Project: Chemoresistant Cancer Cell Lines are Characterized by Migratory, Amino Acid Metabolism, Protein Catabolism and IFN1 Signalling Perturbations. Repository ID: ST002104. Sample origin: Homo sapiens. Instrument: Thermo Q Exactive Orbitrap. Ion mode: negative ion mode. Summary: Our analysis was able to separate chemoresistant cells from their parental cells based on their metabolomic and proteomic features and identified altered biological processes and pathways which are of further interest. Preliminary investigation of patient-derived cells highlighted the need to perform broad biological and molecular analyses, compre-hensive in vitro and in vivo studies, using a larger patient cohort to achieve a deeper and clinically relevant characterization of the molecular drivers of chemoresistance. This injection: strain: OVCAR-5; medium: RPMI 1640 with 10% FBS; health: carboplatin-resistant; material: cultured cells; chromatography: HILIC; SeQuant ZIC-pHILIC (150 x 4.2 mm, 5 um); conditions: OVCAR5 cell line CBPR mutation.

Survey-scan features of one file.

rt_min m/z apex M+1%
14.35 414.9453 5.1e5 -
14.35 352.9451 4.1e5 -
14.35 171.0274 3.5e5 -
14.35 231.0619 2.5e5 -
14.35 245.0013 2.3e5 -
14.37 236.0262 1.4e6 -
14.37 363.9735 9.5e5 -
14.37 341.9921 8.3e5 -
14.37 381.9831 7.6e5 -
14.37 246.9420 4.8e5 -
14.37 127.0011 4.6e5 -
14.37 205.0091 4.0e5 -
14.37 190.9433 4.0e5 -
14.37 390.9844 3.9e5 -
14.37 102.9896 3.5e5 -
14.37 101.9889 3.4e5 -
14.37 474.9663 3.2e5 -
14.37 164.9641 3.2e5 -
14.37 509.9525 2.8e5 -
14.37 496.9482 2.6e5 -
14.37 154.9959 2.5e5 -
14.37 328.9840 2.5e5 -
14.37 403.9903 2.4e5 -
14.37 123.9707 2.2e5 -
14.38 214.0442 2.2e6 -
14.38 101.0242 2.2e6 -
14.38 298.0010 2.2e6 9
14.38 359.1190 1.6e6 -
14.38 310.1272 9.7e5 -
14.38 212.0650 8.3e5 -
14.38 332.1082 6.6e5 -
14.38 96.9879 5.7e5 -
14.38 376.9059 5.0e5 -
14.38 230.9358 4.7e5 -
14.38 190.9547 4.5e5 -
14.38 267.0095 4.3e5 -
14.38 170.0543 4.0e5 -
14.38 531.9330 4.0e5 -
14.38 283.1136 3.9e5 -
14.38 145.9785 3.6e5 -
